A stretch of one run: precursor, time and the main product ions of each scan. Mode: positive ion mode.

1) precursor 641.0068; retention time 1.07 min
mz:246.9167 int:324
mz:311.9167 int:366
mz:363.9943 int:394
mz:366.9104 int:479
mz:408.8057 int:366
mz:440.0021 int:437
mz:455.9872 int:394
mz:476.0035 int:380
mz:488.8331 int:423
mz:489.4705 int:549
mz:528.7256 int:451
mz:553.6219 int:366
mz:602.0274 int:958
mz:641.0046 int:1000

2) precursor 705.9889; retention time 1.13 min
mz:247.9384 int:77
mz:350.9466 int:70
mz:424.8559 int:81
mz:485.7423 int:57
mz:538.0050 int:59
mz:546.8712 int:57
mz:555.9709 int:57
mz:568.8032 int:72
mz:602.0191 int:131
mz:622.7483 int:59
mz:644.0109 int:1000
mz:644.9919 int:118
mz:645.0323 int:72
mz:705.9810 int:403

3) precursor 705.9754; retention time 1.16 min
mz:84.9597 int:83
mz:307.9724 int:69
mz:309.9521 int:49
mz:369.9596 int:70
mz:411.8968 int:53
mz:528.7640 int:41
mz:535.9516 int:49
mz:582.0121 int:59
mz:602.0294 int:129
mz:644.0116 int:1000
mz:645.0162 int:123
mz:646.0046 int:56
mz:689.9606 int:45
mz:705.9810 int:257

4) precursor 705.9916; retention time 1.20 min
mz:98.9740 int:59
mz:227.9352 int:41
mz:287.9566 int:42
mz:406.8375 int:44
mz:487.9516 int:56
mz:581.9972 int:49
mz:582.2324 int:56
mz:583.0274 int:41
mz:607.3969 int:58
mz:643.8528 int:51
mz:644.0140 int:1000
mz:645.0268 int:66
mz:646.0346 int:39
mz:705.9822 int:269

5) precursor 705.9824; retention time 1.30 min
mz:84.0802 int:72
mz:137.1039 int:63
mz:288.9463 int:74
mz:292.0770 int:57
mz:474.8127 int:59
mz:539.0195 int:68
mz:602.0242 int:273
mz:622.0402 int:57
mz:644.0086 int:1000
mz:644.9992 int:74
mz:646.0110 int:133
mz:661.0187 int:66
mz:663.9370 int:55
mz:705.9734 int:543

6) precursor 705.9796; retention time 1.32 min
mz:155.8552 int:102
mz:373.1851 int:89
mz:429.9533 int:98
mz:506.7677 int:86
mz:538.0055 int:127
mz:540.0013 int:83
mz:567.1668 int:98
mz:582.0069 int:127
mz:602.0213 int:111
mz:603.0446 int:86
mz:622.0207 int:83
mz:644.0048 int:1000
mz:645.0293 int:190
mz:705.9828 int:609

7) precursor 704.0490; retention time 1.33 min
mz:84.9599 int:68
mz:248.9364 int:99
mz:375.7361 int:76
mz:442.0996 int:71
mz:547.4150 int:85
mz:548.1891 int:76
mz:602.0217 int:218
mz:602.1898 int:85
mz:603.5696 int:79
mz:620.8680 int:110
mz:639.0524 int:124
mz:643.3972 int:71
mz:644.0154 int:1000
mz:645.0262 int:121

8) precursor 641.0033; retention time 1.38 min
mz:186.8202 int:643
mz:301.8441 int:476
mz:329.9602 int:785
mz:337.1210 int:571
mz:351.9539 int:595
mz:392.4541 int:666
mz:455.9627 int:547
mz:477.8834 int:571
mz:552.9561 int:500
mz:556.8501 int:571
mz:565.0026 int:595
mz:574.8315 int:595
mz:602.0319 int:952
mz:616.3414 int:1000

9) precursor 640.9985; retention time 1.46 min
mz:125.9921 int:325
mz:292.9131 int:350
mz:324.8244 int:300
mz:376.9500 int:325
mz:393.9689 int:300
mz:526.1656 int:325
mz:534.8528 int:300
mz:541.9974 int:462
mz:552.3600 int:350
mz:559.9426 int:288
mz:562.0131 int:363
mz:570.8537 int:325
mz:602.0213 int:1000
mz:641.0065 int:837

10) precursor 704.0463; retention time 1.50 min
mz:212.9106 int:99
mz:245.9108 int:70
mz:355.9851 int:70
mz:410.8083 int:79
mz:451.0990 int:73
mz:486.8192 int:70
mz:562.0069 int:76
mz:603.0230 int:73
mz:622.0433 int:93
mz:644.0066 int:1000
mz:645.0128 int:365
mz:664.8528 int:87
mz:678.6696 int:102
mz:686.0106 int:143

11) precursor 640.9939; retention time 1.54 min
mz:90.9782 int:400
mz:206.9700 int:323
mz:265.9179 int:569
mz:321.9435 int:400
mz:352.9461 int:477
mz:473.1485 int:415
mz:502.0002 int:385
mz:517.7983 int:354
mz:574.4363 int:369
mz:585.4550 int:492
mz:596.7373 int:492
mz:602.0276 int:1000
mz:617.9421 int:323
mz:637.9797 int:308

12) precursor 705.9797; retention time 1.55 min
mz:364.8217 int:61
mz:372.9581 int:65
mz:450.2493 int:63
mz:467.8448 int:56
mz:518.7620 int:65
mz:561.9171 int:56
mz:562.0174 int:58
mz:582.0059 int:114
mz:602.0242 int:92
mz:642.7953 int:65
mz:644.0129 int:1000
mz:645.0137 int:167
mz:660.9401 int:77
mz:705.9883 int:351

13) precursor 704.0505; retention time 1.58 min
mz:79.0194 int:65
mz:148.0005 int:105
mz:376.9060 int:97
mz:426.0828 int:68
mz:478.0027 int:85
mz:519.0087 int:65
mz:542.0056 int:65
mz:572.7262 int:68
mz:582.0353 int:71
mz:597.1201 int:85
mz:602.0212 int:94
mz:644.0106 int:1000
mz:645.0026 int:71
mz:663.9808 int:128

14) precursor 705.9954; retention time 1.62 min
mz:83.0190 int:94
mz:271.9659 int:97
mz:352.0306 int:82
mz:360.2592 int:85
mz:435.1540 int:94
mz:520.8702 int:107
mz:551.3893 int:135
mz:561.7455 int:94
mz:582.0251 int:104
mz:602.0264 int:258
mz:607.1133 int:126
mz:644.0095 int:1000
mz:702.8865 int:104
mz:706.0029 int:245

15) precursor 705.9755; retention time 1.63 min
mz:102.9720 int:78
mz:168.9662 int:64
mz:232.8573 int:66
mz:287.9489 int:66
mz:519.9931 int:61
mz:561.9708 int:73
mz:582.0250 int:102
mz:583.0362 int:85
mz:602.0265 int:163
mz:603.0258 int:61
mz:629.5161 int:73
mz:644.0104 int:1000
mz:644.9996 int:170
mz:705.9712 int:437

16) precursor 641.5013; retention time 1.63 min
mz:167.9394 int:765
mz:185.9521 int:706
mz:349.9765 int:706
mz:375.0980 int:647
mz:393.9696 int:676
mz:455.1253 int:736
mz:488.8832 int:912
mz:500.0172 int:941
mz:521.9905 int:647
mz:549.8615 int:912
mz:563.8427 int:618
mz:580.9742 int:1000
mz:599.1230 int:736
mz:602.0359 int:971

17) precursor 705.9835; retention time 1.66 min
mz:170.9402 int:70
mz:186.9628 int:76
mz:327.9594 int:70
mz:412.8727 int:78
mz:458.8336 int:62
mz:470.9435 int:62
mz:481.8403 int:89
mz:556.0502 int:89
mz:602.0175 int:116
mz:604.4156 int:57
mz:644.0027 int:1000
mz:645.0110 int:305
mz:685.9646 int:57
mz:705.9803 int:468

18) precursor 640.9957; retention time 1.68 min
mz:158.9270 int:288
mz:228.9097 int:411
mz:285.9558 int:507
mz:290.9299 int:288
mz:324.8532 int:438
mz:412.7696 int:383
mz:451.1666 int:301
mz:472.9373 int:383
mz:477.9868 int:301
mz:529.7697 int:356
mz:538.8166 int:370
mz:545.4865 int:438
mz:563.0045 int:356
mz:602.0132 int:1000

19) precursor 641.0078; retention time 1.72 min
mz:185.9527 int:132
mz:227.9611 int:162
mz:245.9763 int:142
mz:274.9348 int:118
mz:295.9804 int:127
mz:361.9765 int:152
mz:469.5137 int:127
mz:537.9714 int:127
mz:561.0004 int:127
mz:572.8713 int:152
mz:582.0062 int:196
mz:588.8411 int:172
mz:602.0251 int:882
mz:641.0033 int:1000

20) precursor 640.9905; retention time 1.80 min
mz:264.8308 int:190
mz:314.2747 int:198
mz:318.0008 int:336
mz:334.9706 int:302
mz:435.9834 int:431
mz:498.0181 int:267
mz:501.5351 int:241
mz:512.8091 int:250
mz:557.0655 int:224
mz:562.0077 int:207
mz:568.2071 int:207
mz:583.1531 int:207
mz:597.4440 int:250
mz:602.0193 int:1000

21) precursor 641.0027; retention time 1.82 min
mz:228.9060 int:213
mz:268.9276 int:220
mz:365.0049 int:189
mz:372.9362 int:220
mz:406.8207 int:252
mz:439.9678 int:268
mz:443.7395 int:189
mz:482.0017 int:307
mz:582.6337 int:189
mz:598.9727 int:268
mz:602.0212 int:638
mz:616.8260 int:220
mz:622.0071 int:220
mz:641.0028 int:1000

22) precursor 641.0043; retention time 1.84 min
mz:252.9230 int:184
mz:369.8138 int:217
mz:393.9694 int:191
mz:404.7511 int:191
mz:448.8180 int:191
mz:476.2684 int:178
mz:497.9951 int:171
mz:510.8319 int:178
mz:528.1087 int:204
mz:534.4246 int:211
mz:560.8528 int:217
mz:596.9268 int:191
mz:602.0139 int:415
mz:641.0046 int:1000

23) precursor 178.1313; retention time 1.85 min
mz:119.0517 int:868
mz:135.9324 int:947
mz:136.9289 int:1000
mz:146.9616 int:579
mz:149.0076 int:605
mz:152.9620 int:632
mz:161.0575 int:579

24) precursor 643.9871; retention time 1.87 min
mz:186.0134 int:260
mz:289.0327 int:260
mz:298.8903 int:319
mz:381.0814 int:277
mz:424.8840 int:294
mz:440.2699 int:336
mz:441.9070 int:244
mz:521.4072 int:303
mz:575.5144 int:294
mz:602.0248 int:630
mz:640.8958 int:252
mz:640.9962 int:361
mz:641.5106 int:1000
mz:642.0222 int:286

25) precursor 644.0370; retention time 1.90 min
mz:236.8724 int:235
mz:387.9961 int:282
mz:404.9690 int:174
mz:414.9619 int:201
mz:503.7525 int:195
mz:514.8701 int:208
mz:537.9470 int:215
mz:548.3047 int:255
mz:582.0006 int:188
mz:583.0134 int:228
mz:602.0241 int:785
mz:641.0012 int:1000
mz:641.4995 int:188
mz:642.0123 int:322

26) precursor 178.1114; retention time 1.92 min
mz:80.9465 int:567
mz:119.0511 int:1000
mz:124.9930 int:700
mz:131.0048 int:483
mz:137.0189 int:333
mz:159.9452 int:550

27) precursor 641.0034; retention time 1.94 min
mz:214.9928 int:111
mz:242.9742 int:137
mz:377.2450 int:120
mz:435.9777 int:158
mz:440.8730 int:124
mz:497.2281 int:141
mz:502.9982 int:111
mz:518.0021 int:145
mz:566.3105 int:128
mz:579.7614 int:120
mz:597.4162 int:154
mz:602.0276 int:363
mz:619.9518 int:128
mz:641.0073 int:1000

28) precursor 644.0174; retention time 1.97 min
mz:365.7580 int:25
mz:373.9528 int:25
mz:387.1136 int:22
mz:538.0341 int:26
mz:542.9355 int:20
mz:552.0162 int:20
mz:558.2725 int:22
mz:597.9537 int:21
mz:602.0223 int:51
mz:603.0358 int:27
mz:641.0002 int:164
mz:641.5137 int:63
mz:642.5012 int:25
mz:644.0105 int:1000

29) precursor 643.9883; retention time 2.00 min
mz:290.0061 int:121
mz:309.9567 int:161
mz:311.9969 int:111
mz:323.0283 int:151
mz:323.0656 int:131
mz:326.0775 int:121
mz:334.9543 int:156
mz:517.9620 int:121
mz:552.7538 int:121
mz:582.0172 int:186
mz:602.0271 int:226
mz:604.4583 int:166
mz:641.0076 int:1000
mz:641.5195 int:246

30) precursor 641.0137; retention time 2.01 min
mz:168.0000 int:149
mz:316.9533 int:193
mz:455.9692 int:155
mz:464.0279 int:168
mz:471.8717 int:155
mz:518.9872 int:186
mz:564.0159 int:149
mz:581.9982 int:174
mz:601.9565 int:161
mz:602.0339 int:677
mz:603.9529 int:174
mz:612.8781 int:186
mz:622.6692 int:155
mz:641.0056 int:1000

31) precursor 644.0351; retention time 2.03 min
mz:225.9947 int:159
mz:228.9125 int:393
mz:310.9943 int:124
mz:319.8569 int:154
mz:322.8517 int:164
mz:370.9727 int:129
mz:529.0640 int:144
mz:540.0411 int:239
mz:542.7549 int:194
mz:602.0267 int:552
mz:617.9700 int:179
mz:641.0013 int:1000
mz:641.1873 int:134
mz:641.4988 int:483

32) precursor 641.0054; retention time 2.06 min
mz:188.0883 int:105
mz:226.9762 int:152
mz:260.0349 int:113
mz:265.9492 int:117
mz:333.1962 int:145
mz:354.8755 int:113
mz:365.8478 int:113
mz:520.9965 int:125
mz:544.2473 int:125
mz:569.8837 int:121
mz:590.8008 int:105
mz:601.8689 int:141
mz:602.0182 int:438
mz:641.0022 int:1000

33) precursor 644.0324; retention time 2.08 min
mz:182.9720 int:157
mz:191.9593 int:162
mz:250.9497 int:340
mz:393.9534 int:162
mz:426.0912 int:162
mz:488.9500 int:184
mz:518.0012 int:157
mz:550.7080 int:178
mz:582.0173 int:205
mz:597.5361 int:195
mz:602.0381 int:287
mz:619.9340 int:227
mz:641.0118 int:1000
mz:641.4959 int:735

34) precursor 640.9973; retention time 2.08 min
mz:82.9464 int:238
mz:289.9937 int:222
mz:309.9432 int:246
mz:362.8828 int:214
mz:375.9722 int:230
mz:393.9721 int:278
mz:402.9995 int:222
mz:437.0450 int:214
mz:567.2081 int:230
mz:582.0139 int:294
mz:601.9260 int:214
mz:602.0234 int:944
mz:622.0387 int:349
mz:640.9995 int:1000

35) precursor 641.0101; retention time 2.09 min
mz:125.9923 int:96
mz:266.9211 int:122
mz:313.9571 int:122
mz:349.3767 int:211
mz:356.8389 int:111
mz:455.9883 int:170
mz:488.8381 int:133
mz:511.8366 int:148
mz:514.1659 int:111
mz:514.8350 int:130
mz:538.0328 int:115
mz:567.0194 int:111
mz:602.0250 int:411
mz:641.0057 int:1000

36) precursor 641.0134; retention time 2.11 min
mz:212.9149 int:169
mz:243.9519 int:208
mz:310.9953 int:318
mz:315.0083 int:169
mz:361.9635 int:169
mz:425.8288 int:188
mz:432.0071 int:247
mz:450.5157 int:227
mz:479.9332 int:195
mz:542.8586 int:175
mz:581.0663 int:240
mz:602.0245 int:455
mz:603.0635 int:260
mz:641.0078 int:1000

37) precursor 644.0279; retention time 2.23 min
mz:84.0436 int:287
mz:214.9184 int:266
mz:380.9095 int:298
mz:393.9643 int:287
mz:394.9460 int:383
mz:415.9863 int:277
mz:484.7677 int:319
mz:541.9088 int:277
mz:552.5823 int:447
mz:599.9954 int:277
mz:602.0220 int:681
mz:612.7336 int:277
mz:640.9929 int:1000
mz:641.5132 int:330

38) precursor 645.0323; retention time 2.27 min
mz:191.1428 int:641
mz:204.1678 int:564
mz:229.0397 int:539
mz:235.0970 int:564
mz:299.2141 int:1000
mz:348.9454 int:693
mz:436.2366 int:821
mz:502.9958 int:641
mz:510.6819 int:564
mz:563.7906 int:744
mz:574.9786 int:923
mz:582.0209 int:693
mz:617.9760 int:615
mz:641.5158 int:718

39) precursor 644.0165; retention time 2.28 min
mz:123.0785 int:35
mz:178.9383 int:52
mz:182.9710 int:37
mz:183.9618 int:67
mz:354.8502 int:34
mz:356.9737 int:35
mz:395.1049 int:47
mz:518.0011 int:74
mz:522.0302 int:44
mz:554.0120 int:35
mz:598.3943 int:38
mz:602.0252 int:219
mz:641.0043 int:163
mz:644.0177 int:1000

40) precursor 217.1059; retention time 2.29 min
mz:141.0890 int:112
mz:174.9829 int:58
mz:177.0058 int:87
mz:193.0144 int:51
mz:217.1034 int:1000

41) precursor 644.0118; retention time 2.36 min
mz:244.9301 int:43
mz:269.9877 int:36
mz:394.7531 int:49
mz:453.9810 int:36
mz:455.9902 int:51
mz:471.8466 int:33
mz:487.5752 int:40
mz:526.7874 int:45
mz:561.9470 int:37
mz:602.0270 int:85
mz:617.9556 int:46
mz:641.0104 int:266
mz:641.5043 int:52
mz:644.0096 int:1000

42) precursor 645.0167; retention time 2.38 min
mz:223.0976 int:613
mz:227.9654 int:500
mz:288.9243 int:403
mz:312.8346 int:403
mz:331.9786 int:710
mz:357.0190 int:451
mz:359.9357 int:403
mz:378.7976 int:484
mz:486.9408 int:516
mz:514.9275 int:403
mz:525.7584 int:387
mz:549.5759 int:387
mz:602.0275 int:726
mz:645.0236 int:1000

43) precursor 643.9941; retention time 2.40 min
mz:229.9208 int:152
mz:254.9142 int:152
mz:314.9412 int:166
mz:320.9933 int:166
mz:412.9651 int:142
mz:437.7943 int:175
mz:455.9974 int:190
mz:538.0305 int:142
mz:548.4365 int:171
mz:555.2092 int:142
mz:602.0302 int:450
mz:640.9932 int:1000
mz:641.5005 int:313
mz:641.9949 int:137

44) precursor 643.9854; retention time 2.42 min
mz:227.9587 int:530
mz:235.0816 int:422
mz:336.9500 int:386
mz:376.9431 int:482
mz:415.9738 int:325
mz:472.5613 int:349
mz:496.9647 int:470
mz:540.0162 int:843
mz:562.0335 int:397
mz:602.0052 int:458
mz:603.0027 int:410
mz:608.1926 int:313
mz:640.6640 int:313
mz:641.0106 int:1000

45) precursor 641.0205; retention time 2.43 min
mz:232.9330 int:192
mz:244.9248 int:177
mz:296.9368 int:177
mz:311.9432 int:192
mz:318.0019 int:206
mz:335.0820 int:206
mz:348.8949 int:241
mz:366.8800 int:213
mz:429.4441 int:248
mz:544.8328 int:234
mz:602.0256 int:1000
mz:617.9583 int:192
mz:623.0175 int:319
mz:641.0169 int:652

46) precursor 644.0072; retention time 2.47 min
mz:191.9575 int:36
mz:320.8455 int:39
mz:384.9360 int:40
mz:403.9352 int:66
mz:410.7634 int:41
mz:433.1164 int:40
mz:517.9984 int:65
mz:526.6896 int:37
mz:575.9507 int:37
mz:602.0244 int:147
mz:638.5510 int:41
mz:640.9976 int:159
mz:641.4998 int:37
mz:644.0101 int:1000

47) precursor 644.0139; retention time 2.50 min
mz:97.9975 int:43
mz:274.9288 int:35
mz:335.2957 int:33
mz:379.9041 int:33
mz:410.4309 int:33
mz:480.9954 int:37
mz:536.8701 int:46
mz:541.9992 int:50
mz:582.0182 int:44
mz:602.0251 int:55
mz:640.8607 int:37
mz:641.0007 int:139
mz:641.5028 int:33
mz:644.0081 int:1000

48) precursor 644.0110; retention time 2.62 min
mz:183.9584 int:69
mz:219.0219 int:58
mz:246.8929 int:71
mz:349.0067 int:108
mz:370.7768 int:60
mz:395.9693 int:73
mz:396.8780 int:65
mz:580.9730 int:69
mz:582.0263 int:63
mz:596.7172 int:63
mz:602.0074 int:127
mz:641.0039 int:285
mz:641.5079 int:127
mz:644.0117 int:1000

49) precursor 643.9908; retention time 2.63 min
mz:287.9315 int:162
mz:300.0366 int:156
mz:302.9843 int:150
mz:330.9228 int:168
mz:338.8935 int:168
mz:538.8936 int:225
mz:547.0216 int:231
mz:549.8043 int:162
mz:575.1161 int:191
mz:602.0194 int:422
mz:622.0466 int:179
mz:641.0023 int:1000
mz:641.5015 int:156
mz:641.9893 int:231

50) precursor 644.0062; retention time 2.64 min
mz:115.0556 int:45
mz:246.1245 int:55
mz:248.9759 int:42
mz:271.9311 int:50
mz:375.9399 int:47
mz:478.0021 int:51
mz:517.9992 int:70
mz:558.7426 int:44
mz:602.0252 int:98
mz:620.9822 int:56
mz:639.9692 int:44
mz:641.0203 int:70
mz:641.5059 int:154
mz:644.0086 int:1000

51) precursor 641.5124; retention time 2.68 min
mz:270.3344 int:508
mz:279.1532 int:559
mz:289.9524 int:508
mz:329.9584 int:627
mz:404.8281 int:492
mz:482.1559 int:746
mz:537.0124 int:475
mz:541.5952 int:492
mz:560.6238 int:492
mz:582.0071 int:559
mz:596.0499 int:644
mz:602.0188 int:864
mz:603.0294 int:814
mz:622.0176 int:1000

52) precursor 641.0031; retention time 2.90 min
mz:133.0529 int:354
mz:179.0760 int:366
mz:298.9109 int:390
mz:306.8553 int:354
mz:359.0667 int:378
mz:397.8699 int:415
mz:442.7335 int:402
mz:507.1885 int:439
mz:521.2924 int:366
mz:567.9476 int:378
mz:602.0158 int:1000
mz:615.1753 int:549
mz:616.9105 int:366
mz:637.9754 int:536

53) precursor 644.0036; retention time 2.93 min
mz:289.9329 int:79
mz:313.9436 int:84
mz:346.8731 int:84
mz:385.9024 int:117
mz:393.9746 int:93
mz:413.4626 int:84
mz:512.9111 int:93
mz:577.9500 int:109
mz:601.8603 int:79
mz:602.0284 int:155
mz:617.9740 int:90
mz:622.0350 int:93
mz:641.0035 int:466
mz:644.0101 int:1000

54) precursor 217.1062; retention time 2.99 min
mz:97.1251 int:72
mz:139.0718 int:103
mz:143.0433 int:103
mz:153.9345 int:83
mz:189.9428 int:114
mz:191.1444 int:72
mz:199.1309 int:103
mz:217.1039 int:1000

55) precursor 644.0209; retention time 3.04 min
mz:231.0941 int:228
mz:294.0505 int:220
mz:298.8929 int:275
mz:325.0463 int:220
mz:332.9863 int:283
mz:381.8497 int:220
mz:438.8926 int:244
mz:453.1771 int:244
mz:517.2966 int:252
mz:540.0166 int:268
mz:602.0088 int:645
mz:612.7618 int:299
mz:641.0076 int:1000
mz:641.5100 int:472

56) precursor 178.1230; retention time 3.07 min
mz:91.0545 int:123
mz:101.1006 int:101
mz:132.0984 int:104
mz:133.9740 int:126
mz:146.9600 int:113
mz:153.9622 int:69
mz:155.9931 int:76
mz:160.0270 int:66
mz:161.0167 int:101
mz:161.0966 int:76
mz:162.9671 int:88
mz:170.1232 int:82
mz:172.9539 int:129
mz:178.1206 int:1000

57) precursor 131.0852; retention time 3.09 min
mz:78.9948 int:159
mz:86.0974 int:361
mz:86.9739 int:65
mz:88.9558 int:60
mz:91.0544 int:82
mz:97.0097 int:80
mz:100.9891 int:82
mz:103.0553 int:99
mz:108.9865 int:71
mz:112.9850 int:111
mz:113.0797 int:62
mz:116.0608 int:68
mz:117.0580 int:119
mz:131.0862 int:1000

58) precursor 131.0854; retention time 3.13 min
mz:84.0798 int:37
mz:86.0948 int:134
mz:88.0146 int:83
mz:104.0091 int:90
mz:113.9646 int:53
mz:114.9530 int:55
mz:121.9972 int:46
mz:122.0205 int:57
mz:129.0719 int:53
mz:131.0863 int:1000

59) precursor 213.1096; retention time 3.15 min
mz:89.0630 int:97
mz:111.0039 int:70
mz:117.0821 int:108
mz:141.0911 int:67
mz:143.9973 int:196
mz:162.0117 int:75
mz:183.1413 int:75
mz:183.9300 int:67
mz:188.9241 int:62
mz:195.1290 int:105
mz:210.1379 int:94
mz:213.1105 int:1000

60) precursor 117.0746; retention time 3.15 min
mz:115.0532 int:1000

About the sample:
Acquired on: maXis
Study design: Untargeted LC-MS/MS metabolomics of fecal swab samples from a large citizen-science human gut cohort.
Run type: blank
Project: AmericanGut3K dataset
Tags: Fecal
MassIVE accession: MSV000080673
